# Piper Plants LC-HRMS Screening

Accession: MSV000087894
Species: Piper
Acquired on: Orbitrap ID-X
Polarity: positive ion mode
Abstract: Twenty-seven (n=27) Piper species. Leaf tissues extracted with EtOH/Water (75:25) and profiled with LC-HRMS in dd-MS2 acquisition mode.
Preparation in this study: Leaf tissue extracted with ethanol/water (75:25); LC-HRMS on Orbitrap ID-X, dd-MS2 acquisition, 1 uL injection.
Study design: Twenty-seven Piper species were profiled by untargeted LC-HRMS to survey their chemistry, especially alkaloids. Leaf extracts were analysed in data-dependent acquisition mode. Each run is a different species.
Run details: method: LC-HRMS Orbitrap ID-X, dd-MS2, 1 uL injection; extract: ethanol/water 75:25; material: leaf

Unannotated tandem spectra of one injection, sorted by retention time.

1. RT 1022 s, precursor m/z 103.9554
58.065 255
59.073 62
60.081 999
62.929 300

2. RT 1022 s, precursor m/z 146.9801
64.927 999
79.054 41
105.954 128
123.964 62

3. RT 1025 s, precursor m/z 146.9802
64.927 999
79.054 40
105.954 119
123.964 64

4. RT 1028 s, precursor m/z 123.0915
53.038 12
54.042 9
55.054 39
65.038 18
67.041 54
67.054 21
79.054 53
80.049 17
80.057 75
81.070 20
82.065 315
106.065 7
107.068 9
108.068 21
108.076 26
123.091 999

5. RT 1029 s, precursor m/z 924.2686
114.073 40
149.044 287
167.055 115
221.085 75
223.064 232
225.043 219
227.022 76
239.095 63
268.978 296
281.051 322
285.010 999
299.062 594
303.021 75
324.986 82
339.036 32
341.017 353
342.996 67
344.976 87
355.069 995
359.028 914
415.038 47
429.089 44

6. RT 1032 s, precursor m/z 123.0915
53.038 14
54.042 9
55.054 46
65.038 20
67.041 48
67.054 24
79.054 39
80.049 21
80.057 73
81.070 26
82.065 303
95.085 7
106.065 6
107.060 8
107.069 13
108.068 18
108.076 28
123.091 999

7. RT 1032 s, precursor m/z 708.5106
383.147 48
439.210 265
495.146 25
495.188 32
495.273 999
551.337 391
607.400 77

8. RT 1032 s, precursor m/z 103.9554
58.065 229
60.081 999
62.929 318

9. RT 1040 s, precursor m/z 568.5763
79.899 58
89.060 152
133.087 87
234.271 52
248.901 51
250.256 49
281.298 156
282.282 375
283.285 875
284.288 920
285.291 407
299.306 76
300.312 108
301.315 85
309.327 59
310.315 234
311.317 693
312.320 999
313.323 420
330.351 60

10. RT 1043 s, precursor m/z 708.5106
383.149 42
439.214 248
495.151 31
495.190 51
495.277 999
551.341 376
607.405 60

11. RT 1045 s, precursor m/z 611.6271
91.057 80
149.044 78
167.055 42
221.085 91
222.086 54
239.095 68
281.296 273
282.280 933
283.283 905
285.010 150
286.011 117
299.062 68
299.306 269
300.062 44
300.309 224
309.327 246
310.312 862
311.314 999
327.337 231
328.340 251
355.070 110
356.071 153

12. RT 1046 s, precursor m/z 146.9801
64.927 999
79.054 43
105.953 121
123.964 69

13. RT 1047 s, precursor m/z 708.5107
133.087 20
383.145 38
384.147 35
439.211 141
440.214 185
495.273 458
496.188 33
496.277 999
551.337 127
552.341 429
607.402 24
608.404 88

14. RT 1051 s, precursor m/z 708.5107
383.147 36
439.211 244
495.148 22
495.187 31
495.273 999
551.337 382
607.400 68

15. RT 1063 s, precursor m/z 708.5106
383.148 49
439.211 245
495.148 24
495.188 33
495.274 999
551.337 409
607.400 73

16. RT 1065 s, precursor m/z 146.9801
64.927 999
79.054 45
105.954 121
123.964 61

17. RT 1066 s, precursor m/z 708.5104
383.150 45
439.214 260
495.152 28
495.189 52
495.277 999
551.341 382
607.405 68

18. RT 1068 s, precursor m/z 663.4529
327.078 34
383.140 138
439.203 486
495.265 999
551.327 125

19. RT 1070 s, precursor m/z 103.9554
58.065 175
60.081 999
62.929 289

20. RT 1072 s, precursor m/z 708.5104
383.147 46
439.211 250
495.147 24
495.188 32
495.273 999
551.337 416
607.400 72

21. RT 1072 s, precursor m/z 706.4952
383.147 52
439.211 270
495.148 25
495.188 32
495.273 999
551.337 352
607.401 63

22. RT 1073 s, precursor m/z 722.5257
85.024 41
89.061 154
95.087 61
133.087 86
148.999 212
439.211 370
495.274 999
511.269 380
549.315 57
551.336 451
567.325 98
607.401 69

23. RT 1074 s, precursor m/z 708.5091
383.150 48
439.213 236
495.150 35
495.190 49
495.277 999
496.280 36
497.284 41
551.341 397
607.405 79

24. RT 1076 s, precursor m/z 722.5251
89.061 170
95.086 75
133.076 50
133.087 115
149.000 229
310.232 57
415.209 87
429.859 66
439.210 306
495.274 999
509.250 62
511.268 105
545.494 54
551.338 350
565.314 115

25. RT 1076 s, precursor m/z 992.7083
383.140 44
439.202 242
495.265 999
551.327 341
607.389 59

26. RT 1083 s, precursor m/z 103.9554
58.065 208
60.081 999
62.929 244
92.937 42

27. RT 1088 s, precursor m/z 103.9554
58.065 209
60.081 999
62.929 754
84.869 52

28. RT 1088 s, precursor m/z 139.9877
55.054 200
57.070 25
57.935 21
58.065 21
59.930 999
83.086 26
100.957 61
118.967 220

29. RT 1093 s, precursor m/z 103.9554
58.065 158
59.073 32
60.081 650
62.929 999

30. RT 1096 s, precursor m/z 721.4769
83.087 40
93.072 69
95.087 128
97.102 24
107.087 38
109.103 56
121.103 34
123.118 24
131.088 23
135.119 25
149.000 999
443.258 41
461.270 26
465.248 74
573.499 127
595.483 96

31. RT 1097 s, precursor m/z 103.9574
58.065 63
60.081 313
62.929 999

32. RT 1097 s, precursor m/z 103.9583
58.065 65
59.073 21
60.081 330
62.929 999

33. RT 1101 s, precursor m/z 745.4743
93.865 53
95.086 106
109.102 59
124.939 138
170.982 667
183.045 67
211.015 149
228.219 47
238.188 59
301.217 727
325.216 517
409.214 66
411.651 49
433.214 77
439.748 50
443.261 487
461.206 57
465.243 497
466.238 59
467.261 887
489.243 999
602.529 74

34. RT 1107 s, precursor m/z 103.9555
58.065 82
59.073 24
60.081 428
62.929 999

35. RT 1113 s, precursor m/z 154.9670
72.937 999
90.948 355
113.964 119

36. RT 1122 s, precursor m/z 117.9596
58.065 999
59.073 617
59.930 64
76.933 137
94.943 62

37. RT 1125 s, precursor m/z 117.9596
58.065 999
59.073 621
59.930 85
72.937 22
76.933 190
94.943 82

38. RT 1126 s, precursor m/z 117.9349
58.065 999
59.073 632
59.930 93
72.937 25
76.933 201
94.944 82

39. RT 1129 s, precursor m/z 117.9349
57.935 21
58.065 999
59.073 594
59.930 109
72.937 24
76.933 228
94.943 90

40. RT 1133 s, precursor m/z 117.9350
57.935 26
58.065 999
59.073 614
59.930 105
72.937 21
76.933 227
94.943 87

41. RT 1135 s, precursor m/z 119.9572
55.934 204
58.065 88
59.073 57
59.930 183
60.938 64
60.986 190
61.928 283
72.937 136
77.940 112
78.930 552
78.997 999
96.941 267
97.007 720
99.908 49
102.012 56

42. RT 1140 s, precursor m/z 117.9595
57.935 31
58.065 999
59.073 659
59.930 103
76.933 206
94.943 86

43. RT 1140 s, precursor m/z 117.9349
57.935 29
58.065 999
59.073 649
59.930 103
72.937 22
76.933 210
94.943 92

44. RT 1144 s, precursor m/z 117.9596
57.935 29
58.065 999
59.073 661
59.930 94
72.937 22
76.933 188
94.943 86

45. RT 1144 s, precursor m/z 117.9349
57.935 29
58.065 999
59.073 608
59.930 99
72.937 21
76.933 194
94.944 90

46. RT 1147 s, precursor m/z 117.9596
57.935 25
58.065 999
59.073 626
59.930 74
76.933 163
94.943 77

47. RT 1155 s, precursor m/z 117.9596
57.935 30
58.065 999
59.073 620
59.930 71
76.933 137
94.943 62

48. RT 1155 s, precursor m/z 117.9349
57.935 27
58.065 999
59.073 635
59.930 78
76.933 154
94.943 71
